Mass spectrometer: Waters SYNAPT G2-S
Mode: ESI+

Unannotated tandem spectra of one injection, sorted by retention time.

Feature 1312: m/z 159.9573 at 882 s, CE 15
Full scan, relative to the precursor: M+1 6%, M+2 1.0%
100.9598 : 91, 102.9997 : 100

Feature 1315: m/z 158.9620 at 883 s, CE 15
111.0957 : 35, 117.0711 : 60, 117.9527 : 95, 130.9739 : 43, 131.0895 : 47, 138.9460 : 60, 148.8376 : 77, 152.9294 : 100, 156.8421 : 45

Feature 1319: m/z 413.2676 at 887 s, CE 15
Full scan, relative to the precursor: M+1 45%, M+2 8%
216.8224 : 63, 265.8044 : 60, 282.8112 : 52, 301.1389 : 100, 309.8393 : 57, 311.8347 : 61, 328.7551 : 70, 328.8123 : 81, 354.7678 : 81, 355.7952 : 69

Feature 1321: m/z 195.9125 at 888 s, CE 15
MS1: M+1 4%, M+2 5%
117.9863 : 55, 118.9169 : 52, 118.9232 : 37, 119.9965 : 37, 120.9549 : 42, 125.1653 : 100, 138.0688 : 45, 148.8839 : 35, 156.9573 : 42, 192.1084 : 35

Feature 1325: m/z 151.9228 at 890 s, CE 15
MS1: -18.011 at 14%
113.9630 : 100

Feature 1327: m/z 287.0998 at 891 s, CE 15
109.0770 : 8, 172.9221 : 11, 186.8665 : 9, 208.1574 : 10, 209.8736 : 100, 210.8725 : 12, 210.8811 : 14, 227.8824 : 18, 228.9133 : 9, 273.9179 : 9

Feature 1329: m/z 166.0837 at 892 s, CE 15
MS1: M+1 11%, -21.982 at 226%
156.5484 : 100

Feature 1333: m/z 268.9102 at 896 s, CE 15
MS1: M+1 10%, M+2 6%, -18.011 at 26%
132.9055 : 59, 148.9186 : 54, 174.8781 : 41, 178.0796 : 56, 188.9104 : 60, 190.0564 : 46, 192.9127 : 66, 210.8795 : 100, 230.2641 : 36, 233.2354 : 49

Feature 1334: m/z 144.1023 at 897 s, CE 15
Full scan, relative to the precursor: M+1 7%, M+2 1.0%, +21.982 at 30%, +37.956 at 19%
100.5222 : 39, 112.6340 : 65, 129.4585 : 90, 134.5915 : 57, 144.1020 : 99, 144.1062 : 100

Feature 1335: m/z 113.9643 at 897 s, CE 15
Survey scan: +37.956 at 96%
107.2717 : 100

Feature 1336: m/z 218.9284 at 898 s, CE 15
105.0726 : 46, 106.0672 : 59, 118.9215 : 100, 125.9485 : 49, 132.9011 : 55, 150.9135 : 33, 151.9190 : 39, 151.9261 : 30, 163.0294 : 42, 171.1220 : 28

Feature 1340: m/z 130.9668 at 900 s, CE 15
122.9884 : 100

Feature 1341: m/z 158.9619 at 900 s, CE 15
116.0662 : 64, 116.2802 : 42, 135.3067 : 100
